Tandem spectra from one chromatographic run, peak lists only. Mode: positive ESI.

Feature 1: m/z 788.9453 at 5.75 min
M/Z	int
115.091	29
177.107	10
187.141	7
195.108	9
198.127	14
199.123	7
226.117	100
227.118	23
244.134	8
259.135	17
309.155	27
310.148	11
327.168	17
328.168	12
368.277	19
369.286	15
422.246	7
780.440	8

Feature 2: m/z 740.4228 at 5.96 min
M/Z	int
102.056	20
115.088	28
185.128	75
187.151	9
198.123	26
212.102	8
213.086	8
226.119	100
227.121	11
282.272	8
309.158	18
310.153	7
327.166	21
368.267	8
384.310	8
412.300	8
534.775	7
628.893	7

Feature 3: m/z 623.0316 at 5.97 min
M/Z	int
125.992	5
289.942	9
290.927	5
329.958	5
331.956	13
351.959	10
353.957	6
393.970	21
413.977	17
415.972	16
455.988	19
457.983	10
475.993	25
477.988	35
540.006	100
541.010	13
558.016	33
623.033	84

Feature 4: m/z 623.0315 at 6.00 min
M/Z	int
289.943	6
291.938	5
329.959	5
331.956	15
351.961	9
353.954	6
393.970	22
413.977	15
415.969	10
455.986	24
457.982	8
475.993	24
477.989	42
478.988	6
540.006	100
541.008	12
558.017	36
623.032	82

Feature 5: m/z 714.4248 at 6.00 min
M/Z	int
102.055	23
115.089	37
169.131	13
187.145	20
198.124	29
202.123	12
212.103	18
226.118	100
227.127	13
231.099	24
232.100	14
244.134	20
327.161	24
330.175	14
355.308	14
382.299	42
558.288	19
575.316	16

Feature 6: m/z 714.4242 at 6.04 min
M/Z	int
102.057	11
115.088	53
187.144	10
198.125	21
203.105	10
212.101	11
226.118	100
227.116	11
229.119	10
231.095	13
309.150	17
327.163	16
354.293	11
382.295	41
479.363	10
523.782	11
558.290	24
575.313	10

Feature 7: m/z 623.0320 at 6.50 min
M/Z	int
287.947	7
289.943	8
331.955	13
351.958	11
353.958	7
393.972	28
395.966	6
413.974	17
415.973	19
455.988	26
457.981	8
475.994	26
477.989	47
478.984	6
540.006	100
541.010	11
558.016	38
623.032	95

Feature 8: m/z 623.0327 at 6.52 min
M/Z	int
269.936	6
289.944	8
291.939	6
331.954	14
351.960	10
353.954	6
393.971	25
413.977	15
415.975	14
455.986	24
457.983	6
475.994	22
477.989	42
478.988	5
540.007	100
541.011	12
558.018	33
623.032	92

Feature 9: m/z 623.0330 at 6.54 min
M/Z	int
287.949	6
289.946	8
291.941	5
331.954	16
333.951	5
351.960	9
393.969	28
395.966	5
413.976	17
415.973	14
455.988	23
457.985	6
475.994	20
477.989	45
540.007	100
541.008	13
558.017	34
623.033	84

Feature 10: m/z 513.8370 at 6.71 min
M/Z	int
149.101	6
155.009	17
177.168	6
212.197	7
212.957	6
227.172	12
237.106	6
247.049	8
260.876	6
268.965	8
294.216	6
324.216	7
341.301	100
342.226	14
342.306	26
343.203	7
358.910	6
421.272	6

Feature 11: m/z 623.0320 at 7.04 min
M/Z	int
289.944	9
291.942	5
331.954	15
351.959	9
353.959	6
373.966	5
393.971	28
413.977	16
415.972	15
455.987	19
457.984	7
475.994	23
477.990	43
478.984	5
540.005	100
541.008	13
558.016	38
623.032	79

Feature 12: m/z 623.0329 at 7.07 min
M/Z	int
287.946	5
289.943	7
331.953	12
351.961	8
353.956	5
393.972	25
395.967	5
413.978	15
415.974	17
455.987	21
457.983	6
475.993	22
477.989	37
478.990	5
540.006	100
541.009	10
558.018	35
623.031	78

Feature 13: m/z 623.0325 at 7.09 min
M/Z	int
289.944	8
331.953	15
351.959	10
353.956	7
373.964	6
393.971	23
395.962	5
413.975	15
415.974	15
455.988	23
457.983	7
475.992	24
477.990	40
478.987	6
540.006	100
541.009	16
558.016	36
623.032	93

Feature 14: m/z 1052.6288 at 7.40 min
M/Z	int
140.064	6
142.908	6
229.119	7
289.136	5
404.170	6
428.273	5
685.447	6
710.449	6
730.438	6
877.541	6
922.021	5
1016.506	6
1017.609	6
1030.636	7
1033.592	10
1034.617	20
1035.582	6
1052.625	100

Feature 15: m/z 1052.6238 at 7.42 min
M/Z	int
174.034	5
190.900	5
324.159	5
369.148	5
453.262	7
610.186	5
710.449	9
711.449	5
729.412	6
730.433	5
1016.594	5
1028.582	5
1030.621	7
1031.654	5
1034.585	11
1034.641	12
1035.627	12
1052.628	100

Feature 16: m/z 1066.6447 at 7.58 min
M/Z	int
227.172	17
229.121	9
328.187	9
413.260	9
441.267	21
509.345	10
582.413	10
684.449	10
685.454	32
686.464	10
724.461	12
729.408	13
1022.675	16
1023.692	9
1044.656	18
1045.652	12
1049.630	11
1066.632	100

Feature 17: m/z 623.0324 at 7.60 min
M/Z	int
289.941	7
290.927	5
329.957	5
331.954	16
333.952	5
351.958	10
353.956	5
393.970	24
413.977	16
415.975	14
455.987	23
457.983	9
475.995	26
477.989	43
540.006	100
541.013	13
558.016	32
623.033	91

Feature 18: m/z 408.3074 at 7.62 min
M/Z	int
108.040	15
150.091	12
152.070	7
159.058	5
164.108	24
165.112	9
178.121	38
192.136	20
198.105	5
206.115	7
206.153	24
248.161	7
250.139	9
250.178	100
251.179	16
252.177	5
266.176	45
267.180	6

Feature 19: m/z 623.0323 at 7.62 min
M/Z	int
287.948	6
289.942	8
311.947	5
331.954	12
333.951	6
351.959	10
393.969	20
413.974	13
415.973	10
455.987	19
457.986	6
475.995	22
477.989	34
478.987	5
540.006	100
541.005	12
558.017	32
623.032	85

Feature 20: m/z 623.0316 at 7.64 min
M/Z	int
269.937	6
289.943	7
331.955	12
333.949	5
351.962	8
353.954	6
373.961	5
393.971	20
413.974	15
415.972	17
455.988	22
457.985	7
475.992	26
477.992	39
540.005	100
541.007	14
558.016	35
623.033	97

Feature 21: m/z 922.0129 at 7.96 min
M/Z	int
140.067	3
159.024	3
197.096	3
233.047	3
277.059	4
300.794	3
421.873	3
424.321	4
536.630	3
544.994	4
568.407	3
639.765	4
677.931	4
789.986	5
922.011	100

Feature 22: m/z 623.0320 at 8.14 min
M/Z	int
247.935	6
289.943	10
291.938	6
331.953	13
351.964	11
353.957	6
373.965	7
393.971	27
413.979	16
415.974	17
455.988	25
457.983	9
475.994	21
477.988	38
540.005	100
541.008	9
558.018	35
623.033	95

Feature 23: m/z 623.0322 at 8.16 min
M/Z	int
269.935	6
287.949	6
289.943	8
311.947	7
331.952	14
351.959	8
353.953	6
393.970	28
413.977	15
415.973	17
455.988	20
457.981	6
475.993	25
477.990	39
540.006	100
541.008	12
558.016	31
623.030	78

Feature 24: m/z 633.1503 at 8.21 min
M/Z	int
167.059	12
223.062	25
224.070	8
225.044	12
227.041	11
281.059	8
285.011	14
286.014	6
287.012	10
299.074	6
301.066	9
355.071	18
356.068	16
357.069	23
358.075	7
360.027	7
361.024	7
633.153	100

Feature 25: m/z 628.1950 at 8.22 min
M/Z	int
167.056	9
223.066	67
224.066	19
225.043	46
267.000	8
281.049	12
285.009	67
286.010	12
299.062	79
300.064	25
303.019	9
355.071	100
356.073	24
357.071	21
359.027	32
371.101	9
373.086	20
429.095	11

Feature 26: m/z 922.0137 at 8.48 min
M/Z	int
149.007	6
185.889	5
190.901	6
191.893	5
226.033	6
240.891	5
256.095	5
266.942	5
268.165	5
268.809	7
278.108	6
284.817	5
323.157	5
339.143	5
353.261	4
360.330	9
789.994	5
922.013	100

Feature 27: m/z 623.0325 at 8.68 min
M/Z	int
289.941	7
291.939	8
331.953	13
351.960	10
353.956	6
373.962	6
393.971	25
413.978	14
415.974	16
455.987	23
457.982	10
475.993	27
477.989	36
478.989	6
540.006	100
541.008	12
558.016	33
623.032	91

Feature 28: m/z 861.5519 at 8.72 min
M/Z	int
163.112	18
190.899	7
219.177	9
415.116	8
415.175	89
416.178	23
417.180	7
471.238	57
472.244	29
527.299	100
528.298	22
563.221	16
563.252	18
619.293	8
620.315	7
675.344	7
676.379	7
731.413	14

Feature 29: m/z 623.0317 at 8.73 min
M/Z	int
269.937	5
287.947	5
289.943	10
331.953	12
333.947	6
351.959	11
393.970	24
413.978	15
415.971	15
455.987	23
457.984	7
475.993	22
477.989	40
478.988	5
540.007	100
541.010	12
558.018	35
623.032	84

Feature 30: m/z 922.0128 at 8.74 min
M/Z	int
137.056	7
190.912	4
219.182	6
284.804	4
285.813	5
295.110	5
307.151	4
328.955	4
361.957	4
415.179	6
416.179	13
417.171	8
471.237	9
472.236	11
527.259	5
527.312	7
528.300	13
922.013	100

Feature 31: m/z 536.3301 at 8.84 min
M/Z	int
147.119	8
252.981	2
253.043	95
254.047	8
271.051	5
281.295	2
282.278	15
309.106	100
310.110	17
311.119	2
327.113	6
365.167	79
366.171	18
367.179	2
383.181	4
384.177	3
421.231	8
499.274	6

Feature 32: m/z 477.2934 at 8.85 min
M/Z	int
147.117	8
153.070	3
161.135	3
177.012	4
253.043	100
254.046	15
271.053	7
272.051	2
309.102	48
310.108	4
327.107	2
365.162	15
366.173	4
367.169	2
383.189	2
421.231	2
475.282	3
475.408	2

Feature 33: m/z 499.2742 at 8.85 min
M/Z	int
99.044	5
109.100	5
123.070	10
137.050	5
138.073	5
177.088	5
179.102	6
234.125	4
293.138	5
322.853	5
337.134	5
409.133	5
419.776	10
455.336	5
499.273	100

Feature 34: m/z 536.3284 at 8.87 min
M/Z	int
147.119	7
148.121	2
161.131	2
177.013	4
253.043	95
254.046	13
271.054	6
282.278	17
283.280	5
309.105	100
310.107	16
327.113	6
328.119	3
365.166	74
366.169	14
383.174	4
421.229	6
499.276	3

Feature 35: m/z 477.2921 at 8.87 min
M/Z	int
99.081	3
147.121	14
153.070	6
177.012	4
181.080	4
198.055	3
219.100	4
251.049	5
253.042	100
254.046	22
255.060	4
271.053	10
272.056	4
309.107	48
310.110	8
327.112	4
365.166	29
366.172	7

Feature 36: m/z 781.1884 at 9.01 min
M/Z	int
167.055	6
223.066	7
225.041	8
225.063	8
285.008	7
299.061	12
300.065	7
301.061	10
355.069	16
356.068	18
357.068	16
358.072	8
359.058	5
360.027	9
361.027	6
371.102	7
430.094	7
781.190	100

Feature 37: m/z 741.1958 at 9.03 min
M/Z	int
149.046	23
167.059	31
168.056	23
223.065	15
225.048	17
239.094	48
240.098	15
281.049	11
299.061	100
300.063	23
301.060	21
344.974	11
355.066	15
357.066	11
359.032	49
360.030	23
361.024	12
415.037	26

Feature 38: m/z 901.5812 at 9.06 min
M/Z	int
97.105	2
175.001	2
299.256	3
300.186	2
300.266	2
301.251	1
303.784	1
313.278	3
314.120	1
314.281	5
365.109	2
538.506	2
631.342	2
645.339	10
646.350	2
659.362	5
660.359	3
901.588	100

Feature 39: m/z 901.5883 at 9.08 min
M/Z	int
133.102	2
145.047	3
223.093	3
299.262	6
300.261	3
313.268	1
315.288	1
347.083	2
366.111	2
537.485	2
631.326	2
645.352	11
646.352	3
659.339	4
659.389	2
660.387	1
673.377	2
901.587	100

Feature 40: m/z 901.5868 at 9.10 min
M/Z	int
107.092	6
178.904	5
181.064	5
212.834	5
217.085	5
240.232	6
285.229	5
313.270	10
401.107	6
415.188	5
439.003	6
439.190	5
631.331	12
645.356	9
646.347	7
659.363	8
733.567	6
901.586	100

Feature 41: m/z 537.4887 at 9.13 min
M/Z	int
105.071	7
111.118	6
203.052	6
230.133	6
253.042	22
254.040	8
281.296	16
282.278	100
283.282	22
299.308	9
309.107	17
310.116	6
336.803	8
343.812	6
365.169	10
426.799	9
453.787	6
499.280	7

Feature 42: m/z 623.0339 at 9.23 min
M/Z	int
125.994	5
289.943	8
290.930	6
291.937	6
331.955	12
333.950	5
351.959	11
393.971	26
413.977	15
415.973	16
455.986	19
457.984	6
475.993	22
477.990	38
540.007	100
541.008	12
558.019	31
623.033	65

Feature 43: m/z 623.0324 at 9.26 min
M/Z	int
269.939	5
289.943	8
290.928	6
331.954	15
351.958	6
353.956	6
393.969	26
413.973	15
415.972	15
416.960	5
455.987	20
457.987	8
475.993	26
477.988	40
540.007	100
541.011	12
558.019	34
623.032	78

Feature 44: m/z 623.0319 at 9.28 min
M/Z	int
274.935	7
289.942	10
291.938	8
329.955	7
331.955	13
351.957	9
353.956	9
393.971	27
413.976	15
415.975	14
455.989	18
457.987	8
475.991	31
477.989	45
540.006	100
541.009	13
558.017	31
623.031	93

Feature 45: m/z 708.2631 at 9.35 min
M/Z	int
123.042	8
165.048	8
181.128	9
372.966	7
427.176	8
607.386	11
651.215	17
653.212	12
654.174	8
667.235	100
667.309	8
668.247	32
669.232	41
670.242	13
685.244	15
686.253	8
687.253	12
705.439	9

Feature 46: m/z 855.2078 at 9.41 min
M/Z	int
167.057	19
223.067	15
285.006	20
287.002	18
299.064	40
301.065	15
355.068	53
356.066	43
357.068	46
358.065	18
359.028	27
360.029	15
361.027	19
372.103	14
373.102	14
375.077	14
431.095	18
855.204	100

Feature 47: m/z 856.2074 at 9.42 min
M/Z	int
190.904	11
223.065	15
227.044	11
287.008	16
299.058	22
300.066	16
341.020	16
355.066	49
356.071	27
357.067	38
358.076	17
359.032	16
360.030	15
361.012	15
372.106	12
373.092	12
446.120	15
856.203	100

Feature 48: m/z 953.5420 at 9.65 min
M/Z	int
107.052	21
163.113	43
205.126	8
415.171	28
471.238	20
527.303	7
563.226	100
564.232	22
565.235	15
619.287	73
620.302	21
675.353	52
676.357	27
711.263	7
712.284	9
731.410	36
732.413	12
767.344	6

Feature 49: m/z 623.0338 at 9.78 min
M/Z	int
269.938	9
288.934	7
289.943	7
311.945	7
331.953	17
351.962	11
354.932	7
393.970	19
413.974	13
415.974	18
455.983	17
457.981	16
475.989	26
477.988	47
540.004	100
541.003	9
558.011	48
623.027	98

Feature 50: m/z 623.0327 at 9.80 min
M/Z	int
125.995	11
287.948	9
289.941	13
311.945	7
331.955	18
333.950	11
351.961	11
393.970	29
413.980	14
415.976	18
455.988	27
475.992	27
477.990	48
478.983	8
540.007	100
541.010	9
558.018	42
623.031	80

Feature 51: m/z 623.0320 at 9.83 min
M/Z	int
125.994	8
289.942	9
331.955	18
351.961	16
352.941	7
353.959	9
393.972	34
413.980	16
415.977	11
416.962	9
455.987	23
457.986	8
475.993	26
477.989	44
540.008	100
541.008	10
558.017	31
623.036	67

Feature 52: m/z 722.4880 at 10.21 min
M/Z	int
439.159	1
439.201	6
440.202	2
495.264	34
496.270	11
497.275	2
551.328	36
552.283	1
552.331	11
553.339	2
607.390	20
608.395	10
609.393	3
663.454	12
664.454	7
665.464	2
685.436	100
686.439	5

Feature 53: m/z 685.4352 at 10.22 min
M/Z	int
685.435	100

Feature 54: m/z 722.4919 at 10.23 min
M/Z	int
383.137	1
439.203	10
440.209	2
495.266	37
496.269	11
497.275	1
551.328	34
552.331	14
553.338	2
607.392	28
608.397	11
609.396	4
663.452	13
664.456	6
665.460	2
685.435	100
686.440	6
703.438	1

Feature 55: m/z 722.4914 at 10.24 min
M/Z	int
383.138	1
439.203	8
440.208	2
495.265	40
496.267	11
497.266	4
551.326	39
552.331	14
553.327	3
607.391	24
608.393	10
609.392	3
663.452	10
664.456	4
665.454	2
685.434	100
686.437	6
703.437	1

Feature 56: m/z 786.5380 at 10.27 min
M/Z	int
123.040	5
123.095	10
124.088	100
125.087	11
126.075	7
148.122	5
163.072	9
216.935	6
231.061	5
323.136	6
324.153	5
366.156	6
439.195	7
444.208	6
495.257	10
551.334	9
607.386	15
664.473	7

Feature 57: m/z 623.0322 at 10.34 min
M/Z	int
216.922	9
249.111	9
289.943	8
290.928	10
331.946	13
332.952	8
333.950	10
393.965	35
413.960	11
415.980	13
455.994	16
475.991	23
477.988	28
539.939	11
540.006	100
541.007	16
558.016	43
623.032	82

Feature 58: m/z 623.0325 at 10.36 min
M/Z	int
121.997	6
137.131	7
246.922	6
289.951	11
291.938	7
353.950	9
373.965	13
393.973	35
413.978	17
415.977	22
456.004	7
475.989	16
477.992	32
540.008	65
541.001	8
558.015	19
559.011	7
623.031	100

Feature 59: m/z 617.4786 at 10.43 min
M/Z	int
138.045	5
161.123	3
176.992	3
204.019	3
230.947	4
251.134	4
258.992	3
273.154	4
324.139	3
380.215	4
408.204	3
415.974	4
558.006	4
559.514	100
560.518	41
561.138	4
561.521	10
615.567	8

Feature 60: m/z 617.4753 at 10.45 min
M/Z	int
95.087	4
196.075	4
216.042	4
226.061	4
254.992	5
255.031	5
291.945	4
323.147	9
450.042	4
477.992	5
540.001	5
547.473	4
559.398	6
559.457	14
559.513	100
560.519	34
561.530	11
615.578	14

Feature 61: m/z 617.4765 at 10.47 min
M/Z	int
109.100	6
123.121	7
191.066	6
211.097	6
249.109	6
249.143	6
251.116	6
282.840	7
291.125	6
343.217	7
353.273	7
393.132	8
400.247	6
539.998	9
559.519	100
560.520	44
561.517	9
615.577	25

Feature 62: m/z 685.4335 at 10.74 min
M/Z	int
120.094	6
132.993	5
158.963	7
171.111	6
184.908	5
185.901	6
205.169	6
223.089	5
240.014	5
287.965	5
330.058	5
349.171	6
381.063	8
395.253	6
434.185	5
479.020	5
627.609	6
685.435	100

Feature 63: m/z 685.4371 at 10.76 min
M/Z	int
120.868	6
148.982	7
175.044	8
185.060	6
225.052	6
226.948	6
267.124	7
267.957	6
305.121	6
309.990	12
319.033	6
335.248	6
338.963	6
351.935	6
353.174	6
365.149	6
543.512	8
685.431	100

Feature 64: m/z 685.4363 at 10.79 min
M/Z	int
143.042	4
161.057	5
176.073	4
177.090	4
193.123	5
195.104	5
211.134	5
216.927	6
245.076	6
258.955	4
269.991	4
325.169	4
328.126	5
357.094	5
357.149	4
381.186	5
529.444	5
685.437	100

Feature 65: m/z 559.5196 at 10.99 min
M/Z	int
136.884	6
158.972	11
175.035	7
211.098	7
222.983	5
223.094	7
226.990	5
235.089	6
271.089	5
303.073	6
321.135	5
344.168	5
355.371	5
357.195	5
361.128	5
373.215	6
407.280	4
559.517	100

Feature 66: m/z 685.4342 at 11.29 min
M/Z	int
158.978	7
190.005	8
190.054	6
194.081	7
197.109	6
219.113	6
279.125	6
283.125	8
287.093	6
287.131	8
308.155	9
315.169	8
336.795	6
363.174	7
551.006	6
618.593	6
683.344	6
685.434	100

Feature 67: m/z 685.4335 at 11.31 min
M/Z	int
123.042	11
148.055	7
158.964	18
162.104	6
187.052	6
191.034	6
207.100	7
243.104	7
294.195	6
295.157	7
307.107	7
309.142	7
317.205	6
342.175	8
343.229	6
361.132	6
363.949	6
685.437	100

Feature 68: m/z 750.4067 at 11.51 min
M/Z	int
153.053	2
158.964	2
176.067	2
193.079	2
226.955	3
233.048	2
343.993	2
693.351	2
694.354	2
709.230	2
709.378	100
710.300	2
710.384	51
710.991	2
711.384	49
712.383	17
713.398	2
750.416	3

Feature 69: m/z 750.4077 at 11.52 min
M/Z	int
253.102	1
587.557	1
653.318	1
693.353	4
694.347	2
695.338	3
709.300	6
709.382	100
710.273	2
710.383	50
711.171	1
711.379	51
711.682	1
712.378	15
713.391	4
750.397	4

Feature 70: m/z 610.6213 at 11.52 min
M/Z	int
123.041	6
204.057	5
235.098	5
235.134	10
281.292	12
282.280	100
283.282	28
295.107	5
299.301	45
300.310	9
309.326	29
310.311	94
311.317	26
327.335	41
328.336	9
359.117	5
481.283	5
565.571	12

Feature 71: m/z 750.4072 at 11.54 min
M/Z	int
226.954	1
693.345	3
694.354	2
695.353	2
709.378	100
710.275	2
710.382	41
711.254	1
711.377	53
712.383	17
713.386	2
750.416	2

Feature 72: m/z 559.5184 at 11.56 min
M/Z	int
132.987	5
140.071	6
175.040	7
176.068	9
181.094	7
187.040	5
195.105	5
238.993	5
246.087	5
251.014	5
265.108	5
307.149	5
307.992	6
326.198	5
330.974	5
331.211	5
489.172	6
559.515	100

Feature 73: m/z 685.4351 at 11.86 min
M/Z	int
99.043	6
132.988	7
140.974	8
158.963	6
162.051	9
177.079	6
219.081	6
300.980	6
307.150	8
349.201	7
397.012	9
400.977	6
417.129	6
457.296	6
499.292	6
683.321	9
683.514	7
685.444	100

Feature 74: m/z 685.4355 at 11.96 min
M/Z	int
151.072	7
169.050	7
181.060	8
209.078	9
237.065	7
245.045	8
255.123	7
259.115	6
295.159	6
303.141	8
309.960	9
351.168	9
367.179	9
397.192	6
495.259	7
619.528	40
620.523	15
685.434	100

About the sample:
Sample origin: Bacillus subtilis
MS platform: maXis
Strain: EA-CB0015
Genotype: morphotype ML
Project: Morphotypes of Bacillus subtilis EA-CB0015
